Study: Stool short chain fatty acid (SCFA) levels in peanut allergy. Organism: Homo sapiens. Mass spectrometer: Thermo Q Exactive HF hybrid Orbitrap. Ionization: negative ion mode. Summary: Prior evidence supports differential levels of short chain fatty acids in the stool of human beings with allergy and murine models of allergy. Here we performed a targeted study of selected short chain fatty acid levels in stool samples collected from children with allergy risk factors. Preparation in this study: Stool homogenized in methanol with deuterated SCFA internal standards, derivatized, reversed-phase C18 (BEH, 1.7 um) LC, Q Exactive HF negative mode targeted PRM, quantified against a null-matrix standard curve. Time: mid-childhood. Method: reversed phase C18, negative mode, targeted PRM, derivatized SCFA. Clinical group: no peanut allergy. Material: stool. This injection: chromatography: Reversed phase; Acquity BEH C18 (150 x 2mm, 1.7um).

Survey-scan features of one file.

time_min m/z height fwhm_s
4.02 163.0395 2.7e4 2
4.02 185.0816 2.4e4 6
4.02 182.9882 2.2e4 1
4.02 207.0509 1.7e4 7
4.02 241.1812 1.0e4 1
4.02 162.9821 9.7e3 1
4.02 158.0816 9.2e3 1
4.02 163.0225 1.4e4 1
4.04 160.8921 2.5e4 10
4.04 164.8949 1.5e4 11
4.05 325.8446 2.3e4 4
4.05 426.8294 1.8e4 2
4.05 408.8423 1.5e4 3
4.05 177.9405 1.2e4 12
4.05 335.8814 1.1e4 4
4.06 259.8564 2.9e4 3
4.06 455.7878 2.9e4 3
4.06 165.8938 2.8e4 3
4.06 198.8851 2.7e4 7
4.06 423.8505 2.6e4 5
4.06 320.8914 2.5e4 5
4.06 420.8603 2.4e4 14
4.06 294.8311 2.3e4 4
4.06 277.9070 2.3e4 12
4.06 233.8563 2.2e4 3
4.06 220.8491 2.2e4 3
4.06 209.0665 2.2e4 8
4.06 286.8417 2.2e4 3
4.06 446.7669 2.1e4 3
4.06 223.9012 2.1e4 4
4.06 307.8754 2.0e4 4
4.06 397.8266 2.0e4 4
4.06 219.9500 1.9e4 4
4.06 217.8539 1.8e4 4
4.06 379.7871 1.6e4 2
4.06 189.8507 1.5e4 3
4.06 202.9287 1.4e4 3
4.06 236.8780 1.4e4 4
4.06 288.8593 1.4e4 2
4.06 183.9128 1.3e4 18
4.06 235.8520 1.2e4 2
4.06 161.9130 1.2e4 3
4.06 468.8180 1.2e4 2
4.06 255.8624 1.2e4 3
4.06 441.8100 1.1e4 4
4.06 375.8630 1.1e4 3
4.06 308.8989 1.1e4 4
4.06 442.7725 1.0e4 2
4.06 153.9326 9.2e3 3
4.07 306.8597 2.7e4 6
4.07 171.9312 2.4e4 3
4.07 152.9247 2.4e4 12
4.07 258.8571 2.1e4 3
4.07 482.8125 2.0e4 11
4.07 410.8432 2.0e4 4
4.07 388.8011 1.8e4 5
4.07 200.8806 1.8e4 6
4.07 354.8294 1.7e4 3
4.07 251.8224 1.7e4 2
4.07 337.8632 1.5e4 4
4.07 319.8101 1.3e4 2
4.07 157.9306 1.3e4 4
4.07 176.8837 1.3e4 4
4.07 465.8249 1.1e4 7
4.07 190.9482 1.1e4 5
4.07 334.8428 1.1e4 3
4.07 382.8624 8.4e3 3
4.07 265.9110 2.5e4 13
4.07 150.9337 2.3e4 6
4.07 282.9501 2.1e4 57
4.07 279.9552 2.1e4 68
4.07 325.8684 1.9e4 4
4.07 439.8153 1.7e4 8
4.07 419.8559 1.7e4 5
4.07 326.8551 1.7e4 15
4.07 312.8654 1.6e4 3
4.07 171.9464 1.6e4 4
4.07 242.8876 1.6e4 4
4.07 303.8967 1.4e4 10
4.07 201.9421 1.4e4 7
4.07 188.8873 1.4e4 12
4.07 351.8682 1.2e4 3
4.07 364.8749 1.2e4 4
4.07 391.8099 1.2e4 2
4.07 374.8473 1.1e4 1
4.07 158.8924 1.1e4 8
4.07 376.8456 1.1e4 3
4.07 359.8400 9.4e3 3
4.08 392.8706 2.6e4 13
4.08 195.9244 2.5e4 7
4.08 249.9424 2.4e4 7
4.08 398.8874 2.4e4 17
4.08 201.9059 2.4e4 4
4.08 387.8347 2.3e4 5
4.08 268.8688 2.2e4 4
4.08 447.8277 1.9e4 7
4.08 199.9211 1.6e4 10
4.08 410.8133 1.5e4 36
4.08 398.8425 1.3e4 4
4.08 360.8817 1.1e4 7
